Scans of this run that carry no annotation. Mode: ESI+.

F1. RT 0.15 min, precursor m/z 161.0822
161.0820; 1.00 | 120.0557; 0.89 | 93.0448; 0.58 | 121.0634; 0.26 | 96.0445; 0.21 | 134.0712; 0.19 | 95.0605; 0.17 | 119.0603; 0.17 | 105.0698; 0.15 | 79.0293; 0.11 | 119.0858; 0.11 | 92.0493; 0.09 | 133.1012; 0.09 | 111.0554; 0.08 | 108.0558; 0.07 | 107.0601; 0.07

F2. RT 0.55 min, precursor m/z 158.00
125.0026; 1.00 | 106.9920; 0.57 | 97.0077; 0.37 | 78.9972; 0.13

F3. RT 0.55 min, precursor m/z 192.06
128.0192; 1.00 | 110.0087; 0.18 | 146.0298; 0.14 | 100.0243; 0.11 | 82.0139; 0.05 | 105.0033; 0.04

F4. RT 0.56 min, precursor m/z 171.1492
130.0167; 1.00 | 148.0272; 0.21 | 102.0219; 0.19 | 112.0062; 0.18 | 108.9610; 0.09 | 120.0323; 0.09 | 84.0114; 0.08 | 107.0008; 0.07 | 88.9903; 0.06 | 88.9527; 0.04

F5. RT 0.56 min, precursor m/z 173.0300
150.0143; 1.00 | 122.0192; 0.61 | 132.0037; 0.26 | 99.0033; 0.10 | 128.0194; 0.04

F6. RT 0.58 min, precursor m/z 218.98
218.9837; 1.00 | 200.9729; 0.17 | 190.9886; 0.17 | 195.9739; 0.04 | 162.9938; 0.03 | 172.9781; 0.03 | 134.9988; 0.03 | 84.9598; 0.02 | 182.9616; 0.01 | 116.9882; 0.01 | 194.9734; 0.01 | 213.9851; 0.01 | 153.0095; 0.01

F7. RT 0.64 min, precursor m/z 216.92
80.9480; 1.00 | 90.9767; 0.28 | 134.8865; 0.08 | 155.0707; 0.06 | 173.0807; 0.05

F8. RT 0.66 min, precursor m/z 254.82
80.9481; 1.00 | 138.9063; 0.13 | 82.9451; 0.05 | 196.8653; 0.05

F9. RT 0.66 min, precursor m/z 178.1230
178.1226; 1.00 | 119.0492; 0.41 | 91.0542; 0.12

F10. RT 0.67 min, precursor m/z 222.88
164.9206; 1.00 | 181.9030; 0.19 | 205.0979; 0.07 | 205.1349; 0.06 | 149.0233; 0.04

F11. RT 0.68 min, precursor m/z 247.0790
247.0784; 1.00 | 124.0870; 0.42 | 229.1358; 0.06 | 202.1226; 0.04 | 229.0976; 0.02 | 218.1201; 0.02

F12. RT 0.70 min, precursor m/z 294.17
294.1698; 1.00 | 276.1218; 0.02 | 276.1601; 0.02 | 234.8640; 0.01 | 252.8746; 0.01 | 154.9074; 0.01 | 234.1494; 0.01 | 250.1425; 0.01 | 232.1339; 0.01 | 248.1278; 0.01

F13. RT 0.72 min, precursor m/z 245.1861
245.1860; 1.00 | 228.1594; 0.83 | 114.0914; 0.82 | 132.1019; 0.25 | 227.1756; 0.17 | 96.0807; 0.06 | 100.1120; 0.05 | 115.0755; 0.04 | 226.8910; 0.04 | 209.1652; 0.04 | 181.0970; 0.04

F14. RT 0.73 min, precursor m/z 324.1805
324.1803; 1.00 | 306.1694; 0.02 | 280.1908; 0.01 | 307.1286; 0.01 | 306.1384; 0.01 | 164.1439; 0.01 | 264.1595; 0.01 | 168.0123; 0.01 | 252.1237; 0.01 | 306.2023; 0.01

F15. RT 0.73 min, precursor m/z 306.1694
306.1697; 1.00 | 262.1793; 0.04 | 288.1624; 0.02 | 288.1239; 0.02 | 206.1179; 0.01 | 260.1296; 0.01 | 80.9483; 0.01 | 289.1178; 0.01

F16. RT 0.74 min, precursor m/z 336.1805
336.1805; 1.00 | 318.1707; 0.03 | 182.9025; 0.02 | 312.8090; 0.01 | 318.1382; 0.01 | 208.1331; 0.01 | 277.7087; 0.01 | 290.1432; 0.01 | 150.9651; 0.01 | 247.9354; 0.01

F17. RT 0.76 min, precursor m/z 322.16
304.0752; 1.00 | 304.1215; 0.28 | 304.1563; 0.25

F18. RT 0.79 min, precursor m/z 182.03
159.0133; 1.00 | 130.9819; 0.15 | 116.9662; 0.12 | 144.9976; 0.11 | 156.9977; 0.07 | 153.9080; 0.05

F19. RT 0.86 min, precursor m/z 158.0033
125.0026; 1.00 | 106.9920; 0.61 | 97.0077; 0.35 | 78.9973; 0.13 | 84.9599; 0.05

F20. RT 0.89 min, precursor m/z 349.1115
349.1091; 1.00 | 217.0686; 0.18 | 203.0513; 0.03 | 114.0009; 0.02 | 317.0841; 0.02 | 185.0433; 0.02 | 101.1396; 0.02 | 89.9401; 0.02 | 283.2717; 0.02 | 89.8874; 0.02

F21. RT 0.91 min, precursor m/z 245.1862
245.1860; 1.00 | 114.0915; 0.87 | 228.1596; 0.82 | 132.1019; 0.23 | 227.1749; 0.11 | 96.0806; 0.04

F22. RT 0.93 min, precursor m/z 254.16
230.9932; 1.00 | 232.9726; 0.10 | 195.1120; 0.08 | 236.1661; 0.07 | 127.0385; 0.06 | 157.8190; 0.06

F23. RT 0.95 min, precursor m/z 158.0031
125.0026; 1.00 | 106.9920; 0.57 | 97.0077; 0.34 | 78.9973; 0.12

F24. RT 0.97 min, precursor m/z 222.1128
222.1125; 1.00 | 119.0491; 0.19 | 178.1225; 0.19 | 135.0439; 0.06 | 163.0385; 0.05 | 91.0543; 0.05 | 180.9018; 0.04 | 163.0748; 0.02 | 204.1013; 0.02 | 176.1068; 0.01

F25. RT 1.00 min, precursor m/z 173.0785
173.0786; 1.00 | 150.0142; 0.69 | 122.0192; 0.42 | 132.0036; 0.19 | 149.9405; 0.11 | 128.9507; 0.09 | 99.0034; 0.08 | 146.9613; 0.07 | 131.9296; 0.06 | 90.9035; 0.05 | 149.9613; 0.04 | 148.9772; 0.04 | 127.0390; 0.03 | 123.9453; 0.03 | 105.9349; 0.03 | 104.0088; 0.03

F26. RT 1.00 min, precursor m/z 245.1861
245.1859; 1.00 | 114.0914; 0.94 | 228.1595; 0.84 | 132.1019; 0.28 | 227.1758; 0.19 | 96.0807; 0.09 | 115.0753; 0.05

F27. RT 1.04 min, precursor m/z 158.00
125.0026; 1.00 | 106.9920; 0.59 | 97.0076; 0.39 | 78.9972; 0.13

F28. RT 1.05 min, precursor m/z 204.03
181.0107; 1.00 | 182.9900; 0.18 | 171.0264; 0.12 | 153.0158; 0.05

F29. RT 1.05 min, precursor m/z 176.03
171.0264; 1.00 | 125.0025; 0.47 | 153.0159; 0.42 | 106.9920; 0.34 | 173.0057; 0.26 | 158.0030; 0.20 | 120.0808; 0.19 | 97.0077; 0.11 | 154.9950; 0.07 | 78.9972; 0.05

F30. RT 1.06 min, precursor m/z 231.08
231.0839; 1.00 | 192.9454; 0.33 | 207.9720; 0.24 | 210.9561; 0.20 | 189.9614; 0.17 | 166.9457; 0.10 | 164.9510; 0.08 | 184.9568; 0.05 | 182.9613; 0.02 | 225.9826; 0.02

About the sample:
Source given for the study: environmental samples
Acquired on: Q Exactive
Material: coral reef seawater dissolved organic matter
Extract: PPL solid phase extraction
Setting: coral reef
Study: Coral Reef DOM - HRAMP
